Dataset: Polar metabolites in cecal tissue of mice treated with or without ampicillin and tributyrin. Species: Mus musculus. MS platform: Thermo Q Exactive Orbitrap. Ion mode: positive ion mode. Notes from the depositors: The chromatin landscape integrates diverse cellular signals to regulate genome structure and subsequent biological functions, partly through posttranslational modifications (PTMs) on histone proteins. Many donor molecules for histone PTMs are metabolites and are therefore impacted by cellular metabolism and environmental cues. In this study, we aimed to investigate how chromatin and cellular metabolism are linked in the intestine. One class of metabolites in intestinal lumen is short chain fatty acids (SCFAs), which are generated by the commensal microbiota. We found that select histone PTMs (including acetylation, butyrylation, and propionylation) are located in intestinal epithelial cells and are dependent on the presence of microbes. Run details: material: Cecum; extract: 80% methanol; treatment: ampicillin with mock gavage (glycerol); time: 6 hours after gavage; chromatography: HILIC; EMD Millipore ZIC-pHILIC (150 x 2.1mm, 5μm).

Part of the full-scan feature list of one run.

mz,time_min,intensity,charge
102.055,10.56,5.9e5,-
158.068,10.56,5.2e5,-
174.039,10.56,4.5e5,-
243.053,10.56,2.9e5,1
260.053,10.56,2.1e5,-
153.057,10.56,1.5e5,-
245.149,10.56,1.5e5,-
60.057,10.56,9.8e4,-
102.066,10.56,9.4e4,-
157.071,10.56,9.3e4,-
167.111,10.56,9.1e4,-
204.028,10.56,9.1e4,-
417.245,10.56,6.0e4,-
296.258,10.56,5.7e4,-
140.044,10.56,5.7e4,-
297.084,10.56,5.6e4,-
111.059,10.56,4.9e4,-
130.065,10.56,4.9e4,-
114.128,10.56,4.8e4,-
95.085,10.56,4.4e4,-
135.044,10.59,1.4e5,-
249.061,10.59,8.3e4,-
230.186,10.59,6.9e4,-
81.017,10.59,4.3e4,-
194.117,10.62,4.4e5,1
227.079,10.62,9.1e4,-
138.066,10.62,8.0e4,-
261.121,10.62,6.7e4,-
416.185,10.62,5.6e4,-
374.108,10.62,5.5e4,-
322.187,10.62,5.3e4,-
146.060,10.62,5.3e4,-
131.162,10.62,4.6e4,-
265.035,10.62,4.3e4,-
467.189,10.63,1.6e5,1
483.163,10.63,1.5e5,1
72.980,10.66,2.5e5,-
224.113,10.66,2.1e5,-
205.082,10.66,1.2e5,-
153.041,10.66,1.0e5,-
244.111,10.66,9.5e4,-
172.097,10.66,8.8e4,-
194.022,10.66,7.4e4,-
265.143,10.66,6.8e4,-
187.133,10.66,6.3e4,-
187.108,10.66,6.3e4,-
257.074,10.66,5.8e4,-
262.069,10.66,5.1e4,-
120.081,10.66,4.7e4,-
678.276,10.66,1.5e5,1
462.234,10.66,6.6e4,1
148.060,10.69,1.4e5,-
190.996,10.69,1.2e5,-
175.023,10.69,1.2e5,-
273.048,10.69,1.1e5,-
176.128,10.69,8.9e4,-
232.040,10.69,8.1e4,-
138.091,10.69,7.5e4,-
246.095,10.69,6.5e4,-
325.160,10.69,4.3e4,-
120.102,10.72,6.2e5,-
154.134,10.72,2.0e5,-
106.086,10.72,1.9e5,-
188.103,10.72,1.1e5,-
219.097,10.72,8.6e4,-
213.094,10.72,7.6e4,-
168.149,10.72,5.7e4,-
138.102,10.72,4.9e4,-
132.138,10.72,4.5e4,-
212.187,10.72,4.3e4,-
214.127,10.72,4.3e4,-
631.123,10.73,1.5e5,1
220.105,10.75,2.6e5,-
341.174,10.75,1.1e5,-
197.004,10.75,7.8e4,-
174.076,10.75,7.6e4,-
173.092,10.75,4.4e4,-
655.334,10.76,4.4e4,1
84.081,10.78,5.5e5,1
236.079,10.78,2.6e5,-
303.071,10.78,1.6e5,-
143.081,10.78,1.3e5,-
74.023,10.78,1.0e5,-
144.149,10.78,9.8e4,-
212.978,10.78,7.8e4,-
159.149,10.78,6.0e4,-
139.050,10.78,5.3e4,-
228.952,10.78,4.3e4,-
315.158,10.82,1.8e5,1
187.217,10.82,1.7e5,-
242.102,10.82,8.4e4,-
87.063,10.82,6.7e4,-
144.113,10.82,5.6e4,-
105.067,10.82,5.3e4,-
139.123,10.82,4.7e4,-
342.202,10.82,4.5e4,-
62.982,10.82,4.3e4,-
160.108,10.85,2.5e5,-
139.098,10.85,2.0e5,-
168.065,10.85,2.0e5,-
237.112,10.85,1.3e5,-
265.154,10.85,1.2e5,-
215.139,10.85,1.1e5,-
64.016,10.85,9.3e4,-
78.956,10.85,9.3e4,-
169.133,10.85,8.2e4,-
215.103,10.85,7.7e4,-
277.085,10.85,7.3e4,-
108.057,10.85,7.0e4,-
99.091,10.85,6.2e4,-
113.034,10.85,6.1e4,-
278.222,10.85,5.2e4,-
127.039,10.85,4.9e4,-
221.092,10.85,4.6e4,-
280.133,10.85,4.4e4,-
473.218,10.85,1.5e5,1
213.123,10.88,3.0e5,-
240.109,10.88,9.8e4,-
145.097,10.88,9.0e4,-
216.066,10.88,7.2e4,-
128.953,10.88,7.0e4,-
208.064,10.88,6.9e4,-
278.211,10.88,6.4e4,-
144.927,10.88,5.5e4,-
192.123,10.88,5.3e4,-
146.980,10.91,4.3e5,-
175.058,10.91,1.7e5,-
276.126,10.91,1.5e5,-
158.081,10.91,9.3e4,-
180.086,10.91,6.5e4,-
164.037,10.91,6.1e4,-
198.171,10.91,5.8e4,-
60.064,10.91,4.7e4,-
212.164,10.91,4.5e4,-
170.117,10.95,1.4e5,-
159.112,10.95,1.1e5,-
131.081,10.95,9.6e4,-
115.050,10.95,6.9e4,-
196.060,10.95,6.9e4,-
231.097,10.95,6.2e4,-
125.107,10.95,6.0e4,-
519.114,10.95,8.4e4,1
87.092,10.98,5.4e5,-
176.092,10.98,2.7e5,-
103.086,10.98,1.5e5,-
142.134,10.98,1.4e5,-
149.074,10.98,7.8e4,-
445.165,10.98,1.8e5,1
271.140,11.01,2.4e5,-
312.111,11.01,1.5e5,-
461.139,11.02,1.4e5,1
327.158,11.04,6.2e5,-
126.091,11.04,2.6e5,-
159.113,11.07,2.4e5,-
83.085,11.07,1.9e5,-
160.034,11.14,3.3e5,-
157.097,11.23,6.2e5,-
83.060,11.23,3.9e5,-
229.155,11.27,4.4e5,-
64.016,11.27,2.1e5,-
150.112,11.27,1.9e5,-
228.098,11.27,1.7e5,-
235.080,11.27,1.6e5,-
271.140,11.27,1.4e5,-
139.087,11.27,1.2e5,-
129.102,11.27,9.5e4,-
517.169,11.27,4.9e4,1
158.092,11.30,5.1e5,-
306.081,11.30,4.0e5,-
312.111,11.30,3.8e5,-
116.107,11.30,3.6e5,-
130.086,11.30,3.2e5,-
251.054,11.30,2.7e5,-
102.091,11.30,2.1e5,-
119.016,11.30,1.4e5,-
204.087,11.30,1.3e5,-
253.122,11.30,1.3e5,-
130.134,11.30,1.1e5,-
190.144,11.30,1.1e5,-
127.086,11.30,1.0e5,-
260.053,11.30,1.0e5,-
240.142,11.30,8.4e4,-
162.076,11.30,7.8e4,-
186.087,11.33,5.0e5,-
152.057,11.33,3.5e5,-
194.117,11.33,2.5e5,-
127.123,11.33,2.4e5,-
293.063,11.33,2.0e5,-
213.123,11.33,2.0e5,-
172.144,11.33,1.2e5,-
209.069,11.33,1.1e5,-
84.081,11.33,1.1e5,-
241.154,11.33,9.7e4,-
131.081,11.33,8.7e4,-
199.143,11.33,8.1e4,-
120.102,11.33,6.3e4,-
150.055,11.33,5.9e4,-
488.177,11.34,1.1e5,1
128.118,11.36,3.4e5,-
277.089,11.36,3.2e5,-
